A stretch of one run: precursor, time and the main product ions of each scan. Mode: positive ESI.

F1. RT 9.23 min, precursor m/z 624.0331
-----
  393.970|4
  413.976|3
  415.972|3
  455.987|4
  475.993|4
  477.988|6
  540.004|13
  558.016|5
  622.029|100
  624.033|3
-----

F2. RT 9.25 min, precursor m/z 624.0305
-----
  393.968|4
  413.975|3
  455.986|3
  475.990|3
  477.988|5
  540.004|14
  541.007|2
  558.014|5
  622.028|100
  624.033|3
-----

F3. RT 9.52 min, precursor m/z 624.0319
-----
  331.951|2
  393.969|4
  413.976|2
  455.986|3
  475.992|4
  477.987|6
  540.004|13
  558.016|5
  622.028|100
  624.035|3
-----

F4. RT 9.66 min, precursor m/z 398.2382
-----
  110.074|22
  115.960|100
  133.969|24
  177.977|21
  271.929|21
  279.958|15
  285.070|17
  336.988|15
  373.963|32
  395.975|15
-----

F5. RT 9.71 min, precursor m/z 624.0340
-----
  351.958|2
  393.968|3
  413.976|3
  455.986|4
  475.993|3
  477.989|5
  540.006|13
  558.014|5
  622.029|100
  624.032|3
-----

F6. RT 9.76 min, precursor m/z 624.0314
-----
  393.969|3
  413.977|3
  415.969|2
  455.988|3
  475.991|4
  477.986|6
  540.005|13
  558.016|6
  622.029|100
  624.031|3
-----

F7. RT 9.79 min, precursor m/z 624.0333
-----
  393.969|4
  413.978|2
  415.970|3
  455.988|2
  475.994|3
  477.988|6
  540.005|14
  558.014|5
  622.028|100
  624.033|3
-----

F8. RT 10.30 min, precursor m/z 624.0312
-----
  393.968|5
  413.974|3
  415.970|3
  455.986|3
  475.991|5
  477.987|7
  540.005|16
  558.015|5
  622.029|100
  624.036|3
-----

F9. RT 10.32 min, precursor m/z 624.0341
-----
  331.952|4
  393.969|4
  415.974|4
  455.986|5
  475.991|5
  477.988|7
  540.005|18
  558.015|8
  622.028|100
  624.032|4
-----

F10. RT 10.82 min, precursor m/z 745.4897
-----
  97.107|7
  152.057|7
  176.985|8
  189.008|7
  195.003|100
  373.274|8
  419.316|8
  551.500|19
  573.492|9
  745.495|14
-----

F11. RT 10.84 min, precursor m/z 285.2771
-----
  121.099|75
  122.104|53
  133.097|49
  141.062|47
  185.138|56
  191.179|46
  201.130|100
  215.133|49
  229.154|66
  283.205|56
-----

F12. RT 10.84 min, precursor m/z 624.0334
-----
  393.970|4
  415.972|3
  455.990|3
  475.992|5
  477.990|7
  540.006|15
  541.007|3
  558.015|7
  622.028|100
  624.031|4
-----

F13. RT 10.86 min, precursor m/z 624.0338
-----
  331.954|3
  393.971|4
  413.977|4
  455.988|3
  475.992|5
  477.987|6
  540.005|16
  558.016|4
  622.029|100
  624.034|3
-----

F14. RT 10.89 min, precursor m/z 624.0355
-----
  393.969|5
  413.975|3
  415.971|3
  455.989|4
  475.994|4
  477.988|6
  540.004|16
  558.016|5
  622.028|100
  624.030|3
-----

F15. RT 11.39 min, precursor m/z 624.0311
-----
  393.968|4
  413.979|3
  415.970|3
  455.989|4
  475.993|6
  477.988|6
  540.006|16
  558.017|6
  622.029|100
  624.034|4
-----

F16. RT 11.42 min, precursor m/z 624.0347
-----
  331.956|3
  393.972|4
  413.978|4
  455.990|4
  475.992|4
  477.987|6
  540.005|14
  558.012|7
  622.030|100
  624.033|3
-----

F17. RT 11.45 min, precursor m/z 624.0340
-----
  331.951|3
  351.960|4
  393.971|5
  455.984|3
  475.992|5
  477.989|8
  540.005|20
  558.016|7
  622.029|100
  624.033|3
-----

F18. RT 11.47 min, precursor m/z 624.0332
-----
  331.953|3
  393.967|4
  413.974|4
  455.988|4
  475.994|6
  477.990|10
  540.005|15
  558.014|6
  622.028|100
  624.033|6
-----

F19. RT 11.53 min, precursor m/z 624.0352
-----
  331.955|4
  393.973|5
  413.977|3
  455.987|4
  475.992|4
  477.988|8
  540.005|16
  558.013|6
  622.029|100
  624.032|3
-----

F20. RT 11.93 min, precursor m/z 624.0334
-----
  331.954|3
  393.970|3
  415.972|3
  455.987|3
  475.991|3
  477.986|5
  540.005|14
  558.016|6
  622.029|100
  624.032|3
-----

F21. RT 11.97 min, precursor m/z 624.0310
-----
  393.968|5
  415.970|2
  455.987|3
  475.992|3
  477.988|6
  540.006|16
  541.007|2
  558.016|5
  622.028|100
  624.035|4
-----

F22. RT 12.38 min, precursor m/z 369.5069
-----
  138.985|58
  245.934|56
  247.930|62
  249.096|61
  267.100|73
  271.926|61
  305.053|59
  307.047|55
  311.943|100
  313.942|59
-----

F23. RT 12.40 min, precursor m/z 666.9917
-----
  158.080|13
  175.128|13
  211.138|14
  215.139|14
  272.167|16
  455.976|18
  567.533|15
  575.149|13
  622.026|100
  623.028|37
-----

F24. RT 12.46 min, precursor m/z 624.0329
-----
  393.967|3
  413.973|3
  415.970|2
  455.987|3
  475.994|4
  477.990|7
  540.005|14
  558.015|6
  622.029|100
  624.035|3
-----

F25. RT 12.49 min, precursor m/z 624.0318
-----
  331.953|2
  393.970|3
  413.977|3
  455.988|3
  475.993|4
  477.987|8
  540.005|14
  558.015|5
  622.028|100
  624.033|3
-----

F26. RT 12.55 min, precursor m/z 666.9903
-----
  160.992|8
  217.119|11
  243.233|10
  308.121|9
  353.938|9
  455.980|11
  602.020|11
  621.080|9
  622.025|100
  623.036|15
-----

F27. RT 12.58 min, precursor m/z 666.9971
-----
  171.056|9
  172.064|10
  460.054|9
  527.772|12
  561.756|9
  602.037|11
  622.026|100
  622.125|9
  623.026|22
  624.035|12
-----

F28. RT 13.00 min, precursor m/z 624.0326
-----
  331.951|3
  393.970|4
  413.976|3
  455.986|3
  475.993|3
  477.989|5
  540.004|14
  558.016|5
  622.028|100
  624.032|3
-----

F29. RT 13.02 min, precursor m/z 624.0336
-----
  331.951|2
  393.971|4
  415.970|2
  455.985|3
  475.992|3
  477.987|6
  540.006|13
  558.016|4
  622.029|100
  624.033|3
-----

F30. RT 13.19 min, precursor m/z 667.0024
-----
  335.657|11
  381.165|11
  477.984|10
  489.116|10
  540.013|17
  558.028|9
  570.316|11
  622.029|100
  623.017|15
  623.083|10
-----

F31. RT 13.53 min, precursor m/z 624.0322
-----
  331.953|2
  393.970|4
  413.977|3
  415.971|2
  455.987|4
  475.991|4
  477.988|6
  540.005|14
  558.016|5
  622.029|100
-----

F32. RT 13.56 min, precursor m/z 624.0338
-----
  393.970|3
  413.974|2
  415.973|2
  455.987|3
  475.993|3
  477.987|7
  540.006|13
  558.015|5
  622.029|100
  624.033|3
-----

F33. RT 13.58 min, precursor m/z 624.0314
-----
  393.970|3
  415.968|2
  455.984|3
  475.993|4
  477.988|7
  540.005|13
  541.012|2
  558.015|5
  622.029|100
  624.033|3
-----

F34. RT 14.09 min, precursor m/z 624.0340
-----
  331.953|3
  351.959|3
  393.970|4
  455.987|4
  475.992|4
  477.988|7
  540.005|15
  558.016|7
  622.029|100
  624.034|4
-----

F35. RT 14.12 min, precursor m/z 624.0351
-----
  331.954|3
  393.971|4
  413.977|3
  455.986|5
  475.992|4
  477.988|7
  540.005|15
  558.015|5
  622.030|100
  624.035|3
-----

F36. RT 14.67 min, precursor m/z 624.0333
-----
  327.229|4
  393.971|3
  413.975|3
  455.988|4
  475.994|4
  477.985|6
  540.006|15
  558.016|5
  622.029|100
  624.035|3
-----

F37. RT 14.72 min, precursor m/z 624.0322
-----
  331.956|3
  393.971|3
  415.971|3
  455.988|3
  475.991|5
  477.988|7
  540.007|17
  541.012|3
  558.015|5
  622.030|100
-----

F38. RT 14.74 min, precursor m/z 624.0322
-----
  331.953|2
  393.971|4
  455.986|3
  475.991|4
  477.987|8
  540.005|14
  541.008|3
  558.015|6
  622.029|100
  624.034|3
-----

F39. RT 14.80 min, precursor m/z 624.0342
-----
  331.953|2
  393.967|3
  413.977|3
  455.985|3
  475.992|3
  477.989|6
  540.005|15
  558.014|5
  622.028|100
  624.031|3
-----

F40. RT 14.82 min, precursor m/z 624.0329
-----
  331.953|3
  393.970|4
  415.971|3
  455.985|3
  475.995|4
  477.990|6
  540.006|14
  558.017|5
  622.029|100
  624.029|4
-----

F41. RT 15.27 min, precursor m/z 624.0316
-----
  393.969|4
  413.973|3
  415.970|2
  455.986|4
  475.991|5
  477.988|7
  540.005|16
  558.013|8
  622.029|100
  624.036|3
-----

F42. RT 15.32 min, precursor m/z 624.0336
-----
  353.961|3
  393.968|5
  413.976|4
  455.987|4
  475.994|4
  477.989|7
  540.005|17
  558.015|9
  622.030|100
  624.038|4
-----

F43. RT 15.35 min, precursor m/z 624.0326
-----
  331.952|3
  393.970|5
  415.975|3
  455.984|5
  475.991|6
  477.988|6
  540.004|18
  558.020|6
  622.028|100
  624.032|3
-----

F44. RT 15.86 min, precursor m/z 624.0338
-----
  393.968|4
  413.976|4
  415.971|4
  455.987|4
  475.992|4
  477.989|6
  540.006|15
  558.017|6
  622.030|100
  624.034|4
-----

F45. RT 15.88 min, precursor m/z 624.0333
-----
  393.968|4
  413.975|2
  415.971|4
  455.986|3
  475.992|5
  477.989|6
  540.006|17
  558.015|6
  622.029|100
  624.029|4
-----

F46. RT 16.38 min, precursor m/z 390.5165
-----
  115.963|84
  116.964|80
  206.916|93
  207.112|74
  248.914|71
  285.083|79
  290.943|69
  307.136|100
  329.180|71
  347.012|67
-----

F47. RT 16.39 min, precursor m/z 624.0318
-----
  393.969|4
  415.972|3
  455.986|3
  475.993|3
  477.989|6
  540.006|15
  541.011|3
  558.014|4
  622.029|100
  624.030|3
-----

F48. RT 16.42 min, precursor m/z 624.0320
-----
  393.971|4
  413.977|2
  415.974|3
  455.986|4
  475.991|4
  477.989|6
  540.004|15
  558.016|5
  622.029|100
  624.031|3
-----

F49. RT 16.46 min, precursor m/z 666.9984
-----
  129.098|11
  136.074|13
  477.993|10
  517.692|8
  589.882|11
  602.010|10
  611.202|9
  622.028|100
  622.141|9
  623.024|15
-----

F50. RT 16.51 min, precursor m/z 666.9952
-----
  130.087|12
  182.963|9
  284.976|11
  320.960|10
  375.959|10
  377.398|9
  540.006|13
  582.003|12
  622.026|100
  623.041|18
-----

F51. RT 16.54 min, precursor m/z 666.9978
-----
  147.108|10
  156.086|9
  411.169|9
  536.424|10
  594.894|9
  602.002|10
  622.027|100
  622.116|11
  623.033|18
  623.139|9
-----

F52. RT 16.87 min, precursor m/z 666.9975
-----
  273.878|10
  355.148|11
  356.301|10
  424.221|9
  521.725|11
  540.005|14
  602.029|15
  622.029|100
  623.035|26
  624.033|16
-----

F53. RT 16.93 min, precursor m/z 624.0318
-----
  393.968|4
  413.977|2
  415.969|3
  455.984|3
  475.992|3
  477.988|6
  540.005|12
  558.014|5
  622.028|100
  624.031|2
-----

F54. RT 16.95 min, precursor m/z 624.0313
-----
  393.969|4
  413.974|3
  415.970|3
  455.987|3
  475.992|4
  477.988|5
  540.005|15
  558.014|5
  622.028|100
  624.033|3
-----

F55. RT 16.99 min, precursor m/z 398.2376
-----
  113.965|26
  115.958|100
  133.969|44
  245.932|15
  247.933|14
  271.935|15
  298.966|14
  311.944|14
  351.966|16
  395.957|13
-----

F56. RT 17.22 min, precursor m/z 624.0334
-----
  393.971|3
  413.976|3
  415.972|2
  455.986|3
  475.989|5
  477.989|6
  540.005|15
  558.014|6
  622.028|100
  624.033|3
-----

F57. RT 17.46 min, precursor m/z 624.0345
-----
  393.969|5
  413.975|3
  415.972|3
  455.988|4
  475.992|4
  477.987|7
  540.005|15
  541.004|3
  558.016|6
  622.029|100
-----

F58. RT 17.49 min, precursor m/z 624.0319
-----
  393.969|3
  413.976|3
  415.972|3
  455.987|3
  475.995|3
  477.987|6
  540.004|14
  558.016|5
  622.028|100
  624.031|3
-----

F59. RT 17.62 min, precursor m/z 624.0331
-----
  393.969|4
  413.976|3
  415.970|3
  455.988|4
  475.993|3
  477.987|6
  540.005|16
  558.014|6
  622.028|100
  624.034|2
-----

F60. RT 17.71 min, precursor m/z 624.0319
-----
  331.951|3
  393.971|3
  455.985|3
  475.992|3
  477.987|7
  540.007|14
  541.010|2
  558.015|5
  622.029|100
  624.035|3
-----

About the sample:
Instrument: maXis
Run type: blank
Project: Cave Bacteria Metabolic Profiling
MassIVE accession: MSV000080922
